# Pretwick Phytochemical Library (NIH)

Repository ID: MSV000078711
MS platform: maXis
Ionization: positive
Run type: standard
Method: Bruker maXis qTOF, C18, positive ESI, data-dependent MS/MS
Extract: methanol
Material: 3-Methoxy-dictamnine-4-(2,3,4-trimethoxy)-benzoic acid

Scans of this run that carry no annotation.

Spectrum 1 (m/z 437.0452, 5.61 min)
96.062 29
106.042 36
107.051 26
109.025 36
122.036 47
124.052 136
126.040 30
128.053 26
133.074 29
134.036 29
137.026 27
139.075 165
152.047 273
156.045 27
163.041 28
167.073 127
172.938 26
180.047 27
194.982 35
195.065 999
196.070 41
245.118 26

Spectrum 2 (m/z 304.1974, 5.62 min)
99.860 47
136.105 198
140.140 47
145.101 311
212.238 999
213.247 434
263.895 302
300.145 302

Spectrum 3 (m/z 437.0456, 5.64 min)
109.065 88
113.026 81
121.026 74
122.034 77
124.048 64
133.067 84
139.076 111
141.013 61
151.041 88
152.047 106
167.073 85
174.088 62
178.975 65
180.044 88
184.108 67
195.064 999
196.040 61
208.099 70
234.921 58
258.216 74
275.812 74
342.045 61

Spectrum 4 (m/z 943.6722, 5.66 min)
123.944 377
185.041 398
226.958 326
300.072 336
323.165 999
324.164 438
363.231 438
373.914 560
385.181 336
514.212 500
521.117 296
535.108 408
566.869 357
578.102 326
661.793 285
685.982 285
705.379 357
728.861 285
782.798 500
854.208 357
873.253 398
926.170 367

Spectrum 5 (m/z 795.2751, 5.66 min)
165.072 749
279.866 863
323.158 840
385.244 909
413.228 999
444.888 794
460.825 840
477.852 886
481.308 681
500.877 704
554.057 704
567.798 613
599.052 658
606.798 976
607.799 817
612.745 613
672.935 613
695.975 726
743.626 636
745.119 886
789.154 749
791.677 817

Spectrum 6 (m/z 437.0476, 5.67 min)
107.012 131
109.067 138
113.064 118
124.051 138
141.018 118
149.064 178
152.052 81
156.045 158
167.055 161
188.880 94
195.066 999
197.245 91
234.022 114
246.113 124
288.167 81
337.112 111
345.921 131
346.199 135
349.171 158
356.116 121
391.145 111
409.148 94

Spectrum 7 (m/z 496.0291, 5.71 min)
108.054 61
122.038 70
124.044 67
139.073 56
151.075 51
152.049 149
157.043 68
164.972 52
167.074 80
192.964 57
195.065 999
196.067 113
215.876 59
269.969 52
277.033 57
281.092 65
311.118 67
341.056 56
427.304 56
452.883 52
463.237 53
479.185 59

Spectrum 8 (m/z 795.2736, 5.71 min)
136.052 706
142.936 792
165.088 861
269.901 792
288.917 999
311.125 672
329.243 637
338.198 827
341.140 534
344.095 431
350.061 758
401.303 431
469.138 551
501.082 878
518.163 500
537.030 758
538.396 724
648.228 689
692.398 913
705.648 620
729.903 706
768.927 465

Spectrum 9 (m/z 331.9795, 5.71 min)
189.069 396
200.146 465
204.093 514
216.096 445
232.105 534
262.075 148
263.055 326
274.083 336
276.108 999
287.060 386
289.070 336
304.078 307
304.102 237
305.095 257
314.155 435
317.061 287
317.100 317

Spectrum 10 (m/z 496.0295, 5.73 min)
96.960 110
113.020 122
113.058 133
122.038 125
124.053 119
125.059 110
135.005 181
141.018 159
152.050 150
162.908 150
167.070 139
186.049 108
194.993 122
195.064 999
196.066 241
197.066 127
234.906 119
313.020 130
369.153 127
399.212 110
460.338 125
478.182 175

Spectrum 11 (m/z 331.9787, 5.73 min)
107.986 737
114.896 119
190.075 999
190.184 119
245.080 928
275.095 714
286.046 618
287.063 951
296.333 285
303.256 214
306.104 690
310.827 690
317.074 999
320.085 523
330.064 666
330.320 975

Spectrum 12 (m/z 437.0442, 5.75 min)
109.068 454
124.051 388
133.065 272
135.083 305
141.020 330
152.046 396
195.064 999
196.073 231
201.012 124
240.914 322
267.158 297
268.174 289
303.204 140
305.120 223
337.153 264
355.125 256
371.900 396
387.102 239
390.308 239
391.126 248
393.314 256
409.168 305

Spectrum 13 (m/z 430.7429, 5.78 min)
98.985 999
115.020 380
156.946 298
173.134 261
198.968 37
205.113 142
230.186 358
230.912 320
273.009 268
287.812 37
294.014 403
304.998 365
309.117 306
315.236 388
337.866 350
337.946 67
344.095 343
352.142 358
407.093 231

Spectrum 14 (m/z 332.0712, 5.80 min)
107.088 922
120.973 999
175.119 538
203.076 461
218.099 500
220.208 192
245.083 768
246.090 672
250.074 807
261.767 96
274.083 692
288.099 788
304.102 768
317.061 653
320.865 749

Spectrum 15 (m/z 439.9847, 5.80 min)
137.024 223
152.047 418
153.061 191
156.040 127
173.075 322
195.066 999
222.969 218
223.088 200
256.983 204
266.079 54
273.973 177
275.967 154
307.230 150
310.206 132
332.850 95
357.153 141
357.796 145
359.065 200
361.279 218
377.203 164
380.098 23
437.233 123

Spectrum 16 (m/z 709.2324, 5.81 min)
101.989 960
205.928 646
343.124 685
348.952 764
357.134 666
361.226 803
373.979 764
375.181 999
447.153 724
491.796 627
531.858 783
543.269 666
573.746 666
575.501 627
577.001 842
603.405 568
638.339 607
641.375 568
647.377 587
647.549 646
665.844 666
691.325 744

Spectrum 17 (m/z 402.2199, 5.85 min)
95.101 112
115.114 137
166.890 99
180.905 140
181.087 159
194.899 107
219.002 36
235.047 140
241.145 85
249.182 126
253.080 96
283.263 999
284.188 47
284.266 290
285.003 77
293.742 79
294.322 36
294.964 47
310.189 99
331.193 85
352.097 129
359.131 99

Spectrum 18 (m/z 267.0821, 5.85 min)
97.991 374
98.985 999
99.086 61
212.141 276
223.124 202
239.042 196
254.098 98

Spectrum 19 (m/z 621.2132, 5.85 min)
144.921 613
163.010 631
172.880 648
177.084 753
189.053 613
220.939 719
228.138 736
289.155 561
300.914 841
353.166 824
371.121 613
388.842 578
401.052 631
406.282 596
409.136 613
462.849 526
474.174 701
515.287 858
545.383 999
617.697 561
618.389 824
619.335 771

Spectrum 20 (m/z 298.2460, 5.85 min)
105.069 607
134.940 960
158.195 999
195.138 784
206.984 392
282.275 921
283.125 607
295.949 980

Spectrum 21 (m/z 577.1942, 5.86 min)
122.856 620
152.844 172
233.186 758
236.761 793
240.972 482
271.705 86
305.040 999
327.167 775
348.183 276
357.081 345
357.894 534
388.191 707
397.910 121
435.281 689
446.817 551
485.816 586
575.426 431

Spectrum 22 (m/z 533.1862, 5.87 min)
107.049 775
118.055 836
139.065 510
154.003 367
186.100 999
218.110 877
244.252 937
244.962 937
259.936 551
288.914 999
290.160 673
292.913 693
321.193 652
359.189 102
371.171 958
413.802 102
420.975 897
434.936 958
456.499 958
463.114 102
485.399 591

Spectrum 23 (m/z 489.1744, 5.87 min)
220.123 346
225.778 500
240.984 461
261.006 884
287.147 903
305.154 864
365.152 653
366.157 922
367.144 634
380.097 999
382.849 807
383.137 250
393.230 807
399.467 672
418.154 365
420.191 826
423.154 518
426.136 979
445.157 250
456.265 691
489.173 749

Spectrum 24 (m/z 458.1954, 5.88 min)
165.088 297
174.075 359
190.962 427
206.074 168
209.969 282
215.131 206
230.136 999
231.139 610
244.125 336
286.194 259
319.135 488
319.231 76
321.196 252
321.229 107
337.112 297
338.766 38
342.263 206
359.145 229
365.788 221
371.171 290
374.164 244
412.184 206

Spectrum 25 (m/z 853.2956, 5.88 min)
128.950 999
171.063 803
217.097 784
226.940 705
315.910 901
374.795 627
416.873 999
418.834 979
459.753 647
462.968 666
505.131 588
507.038 725
600.305 529
601.759 862
616.055 686
663.073 647
675.105 548
705.310 666
719.333 705
729.419 627
767.206 686
807.977 822

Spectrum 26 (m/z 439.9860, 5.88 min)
103.023 444
124.075 230
135.000 214
149.127 230
152.050 317
174.932 412
176.150 246
194.785 500
195.061 999
210.085 222
270.018 293
279.210 230
292.889 293
323.151 412
357.142 626
358.165 262
363.200 190
369.229 373
379.139 317
437.185 238
438.251 373
438.303 380

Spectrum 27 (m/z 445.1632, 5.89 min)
115.034 589
136.912 448
149.022 371
155.067 256
155.089 435
164.929 551
165.082 243
201.000 691
239.910 320
291.019 295
306.874 422
325.329 512
341.214 384
357.156 999
379.193 256
409.264 589
415.261 359
419.168 435
423.175 359
440.834 359
440.905 179
443.302 448

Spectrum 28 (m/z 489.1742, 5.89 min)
122.101 704
133.087 999
133.998 982
169.982 917
195.068 802
250.884 770
280.885 524
307.021 507
337.105 606
354.869 622
358.161 557
360.047 622
363.944 737
364.137 475
375.917 491
401.175 573
419.217 491
421.191 688
437.184 524
464.897 491
482.767 720
487.352 802

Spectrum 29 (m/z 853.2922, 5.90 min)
120.084 652
130.995 877
174.025 652
190.967 775
198.962 897
265.196 775
303.960 754
378.898 815
385.197 938
394.198 673
409.925 836
434.048 714
437.297 815
467.777 693
529.139 815
531.055 999
543.126 734
567.703 815
633.155 938
644.181 734
657.086 734
681.023 938

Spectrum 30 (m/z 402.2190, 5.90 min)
135.035 423
181.983 960
219.161 96
227.951 557
275.019 999
283.265 691
284.271 519
284.311 672
311.325 787

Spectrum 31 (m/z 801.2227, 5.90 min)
99.985 702
216.924 957
327.930 744
369.137 702
412.205 765
420.869 787
468.104 914
474.846 659
475.115 935
479.842 829
506.129 851
514.026 935
514.803 851
541.647 999
583.032 935
618.092 680
645.040 808
657.805 744
670.427 702
687.364 808
740.134 638
799.547 659

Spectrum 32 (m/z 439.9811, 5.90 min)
102.136 352
129.986 230
137.024 223
152.043 216
182.074 230
189.028 402
195.060 999
215.073 158
218.110 266
224.893 230
261.138 201
273.157 295
310.143 50
357.235 237
364.286 151
371.151 417
402.995 237
437.235 266
438.238 165
438.267 165

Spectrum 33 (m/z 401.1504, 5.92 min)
119.059 627
133.064 725
134.986 529
187.030 470
205.903 548
231.087 881
283.263 842
284.263 999
312.996 411
343.132 862
358.147 901
367.358 646
383.850 196

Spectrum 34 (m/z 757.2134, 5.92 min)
199.092 716
216.930 999
247.927 716
305.666 924
308.120 716
339.936 773
345.181 697
368.828 622
390.178 584
399.292 641
432.251 641
485.136 641
496.770 886
509.124 942
519.116 886
539.436 792
569.478 678
622.102 754
645.384 678
650.100 829
654.329 924
700.882 716

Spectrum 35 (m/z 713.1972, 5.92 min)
172.033 856
199.097 695
219.058 713
264.196 624
318.886 713
323.280 624
365.099 999
375.196 642
378.864 642
407.201 963
417.853 803
444.083 642
451.550 945
519.764 624
525.383 624
543.117 660
548.837 731
599.501 660
656.122 820
673.281 785
697.088 731
705.960 624

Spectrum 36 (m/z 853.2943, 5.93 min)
207.032 999
243.944 872
355.800 872
365.076 727
371.865 708
407.872 563
419.189 854
450.869 636
451.846 618
481.758 599
495.723 744
530.730 618
536.809 599
546.764 744
569.088 581
636.616 618
693.714 763
739.268 763
751.789 581
758.713 581
803.966 672
831.781 817

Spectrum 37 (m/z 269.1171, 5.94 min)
98.989 999
100.079 484
121.098 577
123.084 299
133.062 525
136.012 484
185.103 360
185.127 639
195.906 330
203.136 360
222.120 319
227.159 381
241.185 330
252.160 309
260.817 51
267.194 278

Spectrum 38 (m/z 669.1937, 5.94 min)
107.974 571
127.039 842
155.070 628
158.957 528
171.066 557
186.082 642
199.103 656
201.099 699
300.872 514
346.751 628
347.266 999
347.945 614
359.998 614
409.893 542
462.767 685
483.778 585
488.390 599
588.948 514
650.141 642
663.397 671
667.376 856
667.612 728

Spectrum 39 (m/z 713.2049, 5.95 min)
107.966 999
189.105 451
200.095 408
203.062 505
230.939 311
309.989 311
332.117 365
357.144 527
371.153 322
388.144 322
391.902 311
395.875 387
407.169 473
418.871 612
443.680 376
463.247 387
528.078 333
589.055 376
599.033 344
644.075 419
645.091 365
699.671 441

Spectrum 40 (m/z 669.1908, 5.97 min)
137.010 622
180.828 528
183.115 528
194.960 924
297.883 735
311.297 641
318.158 603
321.218 509
358.120 622
371.151 980
373.810 566
408.186 999
413.268 509
416.938 698
420.216 566
495.081 679
522.781 622
591.869 603
597.373 980
661.250 585
665.346 566
669.197 547

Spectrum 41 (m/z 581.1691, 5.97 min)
111.044 759
128.948 719
170.094 659
172.062 679
214.939 659
228.147 819
230.110 799
243.003 959
243.127 739
262.094 759
330.857 819
371.163 859
373.056 899
390.846 679
428.885 799
445.035 679
471.236 999
485.097 759
511.876 699
522.249 799
549.308 839
578.370 679

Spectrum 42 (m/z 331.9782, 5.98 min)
137.005 327
143.089 431
150.916 301
185.008 301
216.093 250
216.974 241
218.099 362
219.093 224
238.024 301
240.263 999
241.259 327
242.281 241
244.078 276
246.087 500
249.059 534
265.060 319
272.063 267
274.086 258
293.063 310
304.099 431
330.089 439
330.216 267

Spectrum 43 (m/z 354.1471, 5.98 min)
99.062 456
113.077 405
119.015 138
125.086 413
125.135 293
136.112 121
146.097 215
157.106 474
167.980 379
174.898 129
182.116 999
196.137 482
200.134 370
203.173 129
238.940 267
246.112 422
248.987 129
252.109 491
292.127 233
294.250 353
313.246 353

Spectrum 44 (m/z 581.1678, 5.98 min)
112.051 762
134.111 728
155.070 999
186.081 864
186.913 593
195.998 728
226.952 609
230.117 694
232.083 593
237.129 677
243.127 711
245.102 627
254.987 779
259.116 931
343.202 677
347.166 728
372.145 779
409.655 660
476.982 677
485.355 643
507.181 694
509.284 745

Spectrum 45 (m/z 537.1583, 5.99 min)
126.065 726
149.064 799
158.122 854
199.089 999
200.104 818
214.117 854
215.085 745
233.112 617
259.109 690
273.137 708
287.144 636
287.978 799
331.170 690
358.146 654
371.150 672
403.811 654
422.962 708
437.118 945
445.883 654
454.061 708
517.430 708
521.994 799

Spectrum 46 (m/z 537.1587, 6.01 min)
111.027 803
113.935 606
127.034 874
156.077 732
171.063 642
233.021 750
246.106 535
250.931 892
259.109 571
287.140 571
365.144 535
366.732 535
371.143 589
375.211 803
414.170 517
425.212 946
473.186 820
491.888 999
495.240 820
533.350 625
534.334 642
534.426 553

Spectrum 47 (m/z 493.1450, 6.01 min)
127.032 690
171.118 781
173.024 781
173.786 745
183.136 944
189.124 854
233.097 781
236.975 745
271.151 944
311.210 726
317.196 981
335.138 818
365.163 799
381.180 781
385.106 690
399.415 745
402.795 872
417.763 999
419.170 726
421.154 726
429.062 799
430.374 854

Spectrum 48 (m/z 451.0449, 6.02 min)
98.060 139
191.135 94
199.093 119
205.055 94
209.157 112
240.987 97
244.130 109
263.000 176
277.003 94
295.182 157
332.850 102
337.168 102
351.123 142
360.995 109
362.248 99
369.137 99
385.192 191
387.145 94
404.186 114
405.157 114
406.169 99
449.285 999

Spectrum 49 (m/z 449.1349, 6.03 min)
112.050 594
127.032 513
156.069 580
192.019 500
226.008 513
257.995 594
259.279 702
292.021 500
301.007 567
318.104 500
365.095 526
365.148 621
366.156 500
367.083 540
371.163 500
385.157 864
387.148 513
401.661 553
405.160 999
419.174 567
424.182 526
437.184 500

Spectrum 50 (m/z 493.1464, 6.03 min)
171.066 621
172.067 486
202.037 486
204.045 567
205.021 526
231.199 621
239.229 702
254.999 500
309.978 500
312.833 486
349.360 635
365.144 526
371.163 999
373.159 459
373.690 553
383.146 661
385.110 486
387.153 540
419.192 607
420.199 635
437.210 581
489.476 729

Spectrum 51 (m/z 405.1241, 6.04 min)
107.049 856
131.083 874
133.062 749
162.946 874
164.000 607
169.031 714
205.104 749
231.084 839
246.849 535
257.177 767
280.948 945
283.057 303
283.260 660
283.335 428
284.264 856
336.093 731
387.152 571
402.376 999
403.254 696
403.290 607
403.458 250

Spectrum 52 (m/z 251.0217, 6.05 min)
121.027 489
127.054 425
129.066 414
152.067 510
153.068 436
155.042 531
163.028 393
167.088 500
168.052 393
168.072 414
177.073 829
179.052 521
179.085 999
181.065 500
182.082 478
194.067 946
195.018 404
195.086 638
203.090 531
207.087 425
223.079 457
223.124 489

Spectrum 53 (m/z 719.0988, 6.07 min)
128.953 229
196.952 176
265.958 176
293.867 229
310.911 229
316.158 223
366.198 223
368.449 165
371.162 999
372.172 429
372.725 253
394.320 194
456.141 159
459.740 182
463.139 170
489.217 241
496.339 200
497.981 223
503.128 206
573.092 294
639.456 182
716.271 176

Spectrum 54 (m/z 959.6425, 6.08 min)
158.964 341
225.945 487
271.994 309
291.131 341
332.988 292
371.166 999
372.164 333
373.167 284
375.111 284
382.849 260
439.138 268
488.350 268
539.842 317
541.786 276
649.374 309
671.969 300
705.320 487
707.330 349
707.441 341
831.281 325
896.185 398
956.646 341

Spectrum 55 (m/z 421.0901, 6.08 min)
106.934 43
142.088 434
146.983 999
203.048 295
221.049 374
224.929 313
227.203 217
240.935 43
264.150 348
299.087 252
320.986 356
321.138 669
322.139 261
338.942 252
377.199 235
419.164 321
419.253 313
419.294 400

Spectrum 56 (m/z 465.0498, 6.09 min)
128.066 352
143.084 552
179.972 390
186.984 380
195.012 400
212.985 295
229.001 333
258.991 295
270.974 371
284.140 428
289.005 323
306.766 314
356.123 428
364.950 314
365.148 999
366.149 323
381.102 342
383.147 428
384.150 409
403.155 371
419.181 799
437.193 323

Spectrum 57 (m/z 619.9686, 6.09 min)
105.944 57
111.081 121
128.957 61
139.023 70
139.072 58
141.015 74
152.043 80
156.049 53
167.070 125
178.148 63
181.076 71
185.084 59
191.047 59
195.065 999
196.066 107
217.012 51
280.892 59
293.117 51
364.023 51
440.132 54
523.263 71
560.772 54

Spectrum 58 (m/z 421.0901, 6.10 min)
119.903 309
146.983 300
147.977 357
147.996 333
161.009 235
164.993 406
171.952 292
172.190 309
203.034 349
221.052 284
246.312 187
262.271 341
265.080 349
275.019 268
321.146 999
321.207 89
321.985 114
322.139 373
323.122 252
357.145 276
419.179 252

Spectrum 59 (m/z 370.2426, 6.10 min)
100.111 238
101.057 49
101.113 78
102.944 56
105.069 80
107.047 58
123.121 52
142.158 999
143.161 127
149.134 83
167.114 81
185.032 64
197.063 61
202.181 290
220.947 49
257.018 65
283.250 56
324.327 192
325.312 61
326.864 38
328.132 37
328.196 90

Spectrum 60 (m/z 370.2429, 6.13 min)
100.112 241
105.022 108
105.037 43
119.091 135
142.159 999
143.166 113
185.038 103
202.150 128
202.179 344
203.184 85
203.761 35
210.931 93
220.034 95
259.093 128
288.890 85
294.321 105
301.214 115
315.327 60
324.320 110
326.325 120
354.266 113
368.423 113

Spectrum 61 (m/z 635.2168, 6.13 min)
221.068 346
262.133 192
275.091 384
285.827 423
287.137 397
319.227 474
346.310 333
365.137 461
371.160 999
372.162 346
390.158 295
423.015 320
423.048 346
430.135 525
479.380 487
483.165 500
498.105 461
503.124 346
517.280 487
549.340 564
608.623 756
632.525 230

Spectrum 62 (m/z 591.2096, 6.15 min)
128.889 622
166.939 622
274.966 566
282.271 716
311.736 415
327.689 697
365.133 471
366.134 716
372.180 905
376.207 547
381.977 754
415.675 830
470.911 603
496.344 471
503.133 999
511.710 830
517.154 566
527.177 716
585.866 528
589.189 792
589.305 773
589.349 660

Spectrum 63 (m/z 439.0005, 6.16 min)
133.064 362
145.970 40
192.936 379
195.069 999
228.267 161
337.280 234
357.148 169
371.163 540
372.166 242
395.095 274
401.159 113
419.147 153
437.228 314
